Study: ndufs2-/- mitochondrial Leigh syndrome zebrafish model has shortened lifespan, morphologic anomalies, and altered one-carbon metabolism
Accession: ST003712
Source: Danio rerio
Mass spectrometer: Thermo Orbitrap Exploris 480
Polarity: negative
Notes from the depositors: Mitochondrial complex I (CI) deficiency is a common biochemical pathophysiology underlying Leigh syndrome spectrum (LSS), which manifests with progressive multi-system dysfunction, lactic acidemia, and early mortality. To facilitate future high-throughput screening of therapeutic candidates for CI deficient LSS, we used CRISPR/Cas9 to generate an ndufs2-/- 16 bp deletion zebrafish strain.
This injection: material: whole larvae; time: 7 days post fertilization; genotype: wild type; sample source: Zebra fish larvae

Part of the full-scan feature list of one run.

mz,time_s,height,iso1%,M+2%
253.039,681,1.8e5,-,-
660.948,681,1.7e5,-,-
283.050,681,1.3e5,-,-
432.972,683,4.1e5,-,-
249.026,683,1.6e5,-,-
237.008,684,1.5e6,-,-
294.030,684,1.3e6,10,-
147.030,684,5.3e5,-,-
274.888,684,1.2e5,-,-
208.935,686,7.3e5,-,-
210.932,686,2.9e5,-,-
360.971,686,2.1e5,-,-
168.991,686,1.3e5,-,-
338.989,687,1.8e6,6,-
96.970,687,1.3e6,-,-
122.025,687,1.4e5,-,-
283.269,687,1.2e5,-,-
255.229,689,1.1e5,-,-
221.025,690,5.9e5,-,-
235.954,690,1.6e5,-,-
206.997,690,1.3e5,-,-
273.884,694,6.9e5,-,-
174.955,694,1.2e5,-,-
172.958,696,1.8e6,-,-
248.974,696,1.3e6,-,-
134.895,696,9.3e5,-,-
192.912,696,8.2e5,-,-
221.025,696,5.7e5,-,-
196.903,696,4.7e5,-,-
136.892,696,3.0e5,-,-
226.997,696,1.6e5,-,-
96.970,697,1.2e6,-,-
158.994,699,1.8e5,-,-
179.015,700,9.2e5,-,-
131.083,700,1.5e5,-,-
96.970,701,1.2e6,-,-
117.929,701,4.6e5,-,-
248.974,703,1.0e6,-,-
221.025,706,7.4e5,-,-
181.010,706,1.4e5,-,-
118.927,706,1.2e5,-,-
248.974,710,1.0e6,-,-
134.048,710,2.0e5,-,-
122.025,710,1.6e5,-,-
213.150,710,1.5e5,-,-
179.015,712,9.3e5,-,-
227.202,712,5.6e5,-,-
298.932,712,1.2e5,-,-
225.008,713,2.7e5,-,-
116.973,713,1.5e5,-,-
269.213,714,5.3e5,-,-
147.030,714,2.3e5,-,-
114.934,714,1.8e5,-,-
223.020,716,1.3e5,-,-
122.025,717,1.5e5,-,-
196.904,719,5.1e5,-,-
350.861,719,5.1e5,-,-
196.905,719,4.1e5,-,-
196.911,719,2.2e5,-,-
270.889,719,2.1e5,-,-
221.025,720,7.1e5,-,-
328.926,722,2.7e5,-,-
209.010,722,1.4e5,-,-
174.955,722,1.4e5,-,-
96.970,723,1.0e6,-,-
134.895,723,6.1e5,-,-
323.147,723,5.1e5,17,-
262.956,723,1.7e5,-,-
195.906,724,1.3e6,-,-
117.020,724,1.1e6,-,-
227.202,724,4.9e5,-,-
147.030,724,2.0e5,-,-
172.958,726,2.1e6,-,-
203.057,726,2.0e6,-,-
208.935,726,6.3e5,-,-
232.925,726,4.0e5,-,-
173.958,727,2.0e5,-,-
112.938,729,1.1e6,-,-
121.030,729,4.0e5,-,-
388.892,729,1.1e5,-,-
96.970,730,1.0e6,-,-
154.948,730,4.0e5,-,-
232.980,730,2.3e5,-,-
320.062,732,1.2e6,-,-
208.935,732,6.7e5,-,-
192.912,732,4.6e5,-,-
286.913,732,2.0e5,-,-
111.009,734,6.0e5,-,-
322.067,734,3.6e5,-,-
406.903,734,2.8e5,24,-
401.982,734,2.4e5,-,-
483.986,734,2.0e5,-,-
386.009,736,2.4e5,-,-
122.025,736,2.3e5,-,-
440.022,736,1.6e5,-,-
395.975,736,1.5e5,-,-
255.197,736,1.4e5,-,-
477.978,736,1.4e5,-,-
109.041,736,1.2e5,-,-
227.202,737,6.2e5,-,-
241.003,737,5.6e5,-,-
124.041,737,4.7e5,-,-
297.244,737,4.0e5,-,-
302.046,737,3.8e5,-,-
148.062,737,3.8e5,-,-
425.039,737,1.5e5,-,-
424.047,737,1.2e5,-,-
729.061,737,1.1e5,-,-
216.052,739,2.2e6,-,-
172.062,739,8.8e5,11,-
253.218,739,7.0e5,-,-
321.060,739,6.6e5,-,-
229.036,739,1.5e5,-,-
135.020,739,1.3e5,-,-
420.988,740,7.7e5,38,-
167.002,740,6.7e5,-,-
362.019,740,4.3e5,-,-
1044.123,740,3.3e5,-,-
1000.159,740,2.0e5,-,-
189.041,740,1.8e5,-,-
679.089,742,2.2e6,28,7
358.019,742,2.0e6,20,-
685.097,742,1.6e6,31,7
110.025,742,1.2e6,-,-
179.015,742,1.2e6,-,-
665.091,742,7.4e5,26,-
159.528,742,7.2e5,-,-
269.249,742,7.1e5,-,-
707.079,742,4.8e5,-,-
417.994,742,4.6e5,-,-
1006.167,742,4.5e5,36,-
280.998,742,4.1e5,-,-
193.024,742,3.8e5,-,-
198.041,742,3.1e5,-,-
586.218,742,3.1e5,-,-
80.016,742,3.0e5,-,-
717.045,742,2.9e5,-,-
1022.142,742,2.3e5,52,-
1028.149,742,2.0e5,-,-
418.031,742,1.9e5,-,-
146.046,742,1.9e5,-,-
649.119,742,1.8e5,-,-
233.031,742,1.6e5,-,-
237.008,742,1.5e5,-,-
402.053,742,1.4e5,-,-
214.073,742,1.4e5,-,-
1066.105,742,1.3e5,-,-
80.016,742,1.3e5,-,-
701.071,743,1.2e6,25,5
281.249,743,1.2e6,-,-
101.025,743,1.1e6,-,-
502.014,743,6.2e5,12,-
88.041,743,5.6e5,-,-
151.062,743,5.1e5,-,-
362.031,743,4.7e5,-,-
687.073,743,4.1e5,43,-
434.008,743,3.8e5,-,-
328.049,743,3.6e5,-,-
984.185,743,3.3e5,42,-
665.079,743,2.7e5,-,-
127.015,743,2.1e5,-,-
226.777,743,2.1e5,-,-
238.034,743,2.0e5,-,-
501.018,743,1.7e5,-,-
114.020,743,1.6e5,-,-
703.047,743,1.5e5,-,-
130.051,743,1.4e5,-,-
114.935,743,1.2e5,-,-
579.992,743,1.2e5,-,-
98.967,743,1.1e5,-,-
241.049,743,1.1e5,-,-
424.037,744,1.4e6,-,-
241.218,744,7.9e5,-,-
380.030,744,6.9e5,15,-
320.055,744,4.7e5,-,-
303.050,744,3.8e5,-,-
258.062,744,3.5e5,-,-
122.025,744,2.2e5,-,-
116.036,744,1.8e5,-,-
169.087,744,1.3e5,-,-
320.057,746,1.2e6,-,-
322.070,746,1.1e6,-,-
111.009,746,9.9e5,9,-
254.982,746,6.7e5,-,-
723.053,746,5.8e5,-,-
302.047,746,5.5e5,-,-
423.040,746,3.6e5,-,-
110.024,746,2.9e5,-,-
285.272,746,2.9e5,-,-
199.171,746,2.7e5,-,-
360.017,746,2.4e5,-,-
217.055,746,2.2e5,-,-
709.055,746,1.7e5,-,-
302.043,746,1.6e5,-,-
685.085,746,1.2e5,-,-
232.083,746,1.2e5,-,-
118.993,746,1.2e5,-,-
440.009,747,3.4e5,-,-
173.010,747,2.6e5,-,-
329.031,747,2.5e5,-,-
240.056,747,2.3e5,-,-
535.997,747,1.8e5,-,-
283.269,747,1.8e5,-,-
213.186,747,1.5e5,-,-
286.046,747,1.3e5,-,-
194.044,747,1.2e5,-,-
203.057,749,2.2e6,-,-
221.025,749,1.0e6,-,-
745.035,749,2.9e5,-,-
739.027,749,2.2e5,-,-
372.971,749,2.1e5,-,-
110.940,749,1.5e5,-,-
761.010,749,1.5e5,-,-
269.213,750,6.6e5,-,-
364.027,750,5.5e5,17,-
707.079,750,4.2e5,-,-
294.994,750,4.2e5,-,-
724.057,750,1.6e5,-,-
293.998,750,1.4e5,-,-
380.001,752,5.5e5,-,-
499.960,752,1.5e5,-,-
461.991,752,1.3e5,-,-
85.030,752,1.2e5,-,-
782.991,752,1.2e5,-,-
145.099,753,6.7e5,-,-
152.987,753,4.5e5,-,-
462.004,753,1.8e5,-,-
767.017,753,1.6e5,-,-
336.899,753,1.4e5,-,-
191.023,753,1.3e5,-,-
205.036,753,1.1e5,-,-
272.884,755,1.2e6,-,-
386.009,755,1.6e5,-,-
248.974,756,1.3e6,-,-
191.019,756,3.9e5,-,-
401.983,756,2.3e5,-,-
196.903,756,1.9e5,-,-
196.905,756,1.5e5,-,-
255.238,756,1.3e5,-,-
284.268,757,2.1e6,-,-
195.906,757,7.1e5,13,-
201.026,757,6.8e5,-,-
265.149,757,5.1e5,-,-
192.912,757,3.4e5,-,-
133.015,757,3.4e5,-,-
149.010,757,2.9e5,-,-
343.995,757,1.3e5,-,-
136.892,757,1.1e5,-,-
117.020,759,9.6e5,-,-
293.177,759,3.4e5,-,-
273.884,759,2.4e5,-,-
147.030,759,2.3e5,-,-
235.954,759,2.0e5,-,-
210.932,760,3.9e5,-,-
208.065,760,1.1e5,-,-
145.099,762,1.5e6,7,-
313.187,762,2.2e5,-,-
208.935,763,1.0e6,-,-
350.861,763,2.1e5,28,-
319.064,763,1.8e5,-,-
154.063,763,1.7e5,-,-
221.025,765,1.1e6,-,-
227.102,765,5.5e5,-,-
309.172,765,1.7e5,-,-
209.935,765,1.2e5,-,-
255.237,765,1.2e5,-,-
270.102,766,2.8e5,-,-
122.025,766,1.6e5,-,-
226.997,766,1.5e5,-,-
196.073,766,1.2e5,-,-
262.956,770,1.7e5,-,-
253.218,775,6.0e5,-,-
134.048,775,1.7e5,-,-
255.230,775,1.3e5,-,-
201.026,776,6.1e5,-,-
232.925,776,5.8e5,-,-
171.103,776,3.8e5,-,-
232.980,776,3.0e5,-,-
147.030,776,2.0e5,-,-
288.910,776,1.3e5,-,-
181.010,776,1.3e5,-,-
257.972,777,3.3e5,-,-
122.025,779,1.7e5,-,-
252.486,782,2.9e5,-,-
426.023,782,2.1e5,-,-
270.008,783,5.3e5,-,-
505.980,783,5.1e5,12,-
174.955,783,1.9e5,-,-
256.237,785,2.0e6,-,-
174.102,788,1.2e5,-,-
117.020,789,8.4e5,-,-
232.925,789,6.1e5,-,-
286.913,789,2.6e5,-,-
174.955,789,2.4e5,-,-
231.064,789,2.2e5,-,-
156.078,789,1.4e5,-,-
131.083,790,3.9e5,-,-
271.082,790,1.9e5,-,-
337.111,790,1.5e5,-,-
255.108,792,9.5e5,-,-
369.199,792,3.0e5,12,-
248.974,793,8.5e5,-,-
238.892,793,3.3e5,-,-
154.948,795,5.6e5,-,-
173.958,795,3.2e5,-,-
171.103,796,4.3e5,-,-
253.218,798,6.2e5,-,-
147.030,799,2.0e5,-,-
255.238,799,1.2e5,-,-
122.025,802,1.7e5,-,-
156.991,803,8.7e5,-,-
147.030,805,1.8e5,-,-
241.218,806,6.3e5,-,-
203.057,808,1.6e6,-,-
155.002,808,1.2e6,-,-
208.935,808,6.5e5,-,-
313.932,808,1.2e5,-,-
255.230,808,1.2e5,-,-
449.106,814,1.5e5,-,-
116.973,815,1.6e5,-,-
99.007,816,5.5e5,-,-
269.213,816,4.8e5,-,-
241.218,818,6.0e5,-,-
227.202,819,5.1e5,-,-
327.182,819,1.3e5,-,-
221.025,821,1.5e6,-,-
155.002,822,1.1e6,-,-
117.020,822,7.6e5,-,-
208.935,822,6.3e5,-,-
272.884,826,9.6e5,-,-
269.249,826,5.3e5,-,-
147.030,826,1.6e5,-,-
137.004,828,5.5e5,-,-
370.936,829,1.1e5,-,-
94.993,831,1.4e5,-,-
112.986,834,9.7e5,-,-
203.057,835,1.3e6,-,-
172.958,837,2.2e6,-,-
101.025,837,9.4e5,-,-
117.020,837,8.5e5,-,-
119.035,837,4.7e5,-,-
171.103,837,4.2e5,-,-
201.026,838,6.4e5,-,-
328.926,839,5.2e5,-,-
172.971,839,1.7e5,-,-
224.166,839,1.3e5,-,-
208.935,841,6.0e5,-,-
407.903,844,1.2e5,-,-
214.981,845,3.7e5,-,-
122.025,845,1.7e5,-,-
370.882,847,1.3e5,27,-
406.903,848,5.2e5,-,-
269.249,848,4.9e5,-,-
155.002,850,1.1e6,-,-
241.218,850,6.5e5,-,-
253.218,850,5.7e5,-,-
281.249,851,9.0e5,-,-
156.991,851,8.8e5,-,-
292.959,851,2.8e5,-,-
223.021,851,1.8e5,-,-
99.009,852,2.3e5,-,-
147.030,852,1.7e5,-,-
255.230,852,1.2e5,-,-
174.955,854,1.3e5,-,-
191.020,857,1.9e6,-,-
201.026,857,6.9e5,-,-
154.960,857,1.3e5,-,-
147.030,858,1.5e5,-,-
269.249,860,5.2e5,-,-
122.025,860,1.7e5,-,-
250.948,861,2.4e5,-,-
388.892,862,1.9e5,-,-
112.986,864,9.7e5,-,-
208.935,864,5.5e5,-,-
221.025,865,1.9e6,7,-
155.002,865,1.1e6,3,-
101.025,865,7.9e5,-,-
227.202,865,5.4e5,-,-
253.218,865,5.1e5,-,-
256.992,865,5.0e5,-,-
119.035,865,4.9e5,-,-
196.971,865,1.3e5,-,-
263.036,865,1.2e5,-,-
141.017,867,2.2e6,6,1
165.020,867,2.2e6,-,-
87.009,867,3.6e5,-,-
161.046,867,2.4e5,-,-
166.055,867,2.3e5,-,-
299.003,867,1.2e5,-,-
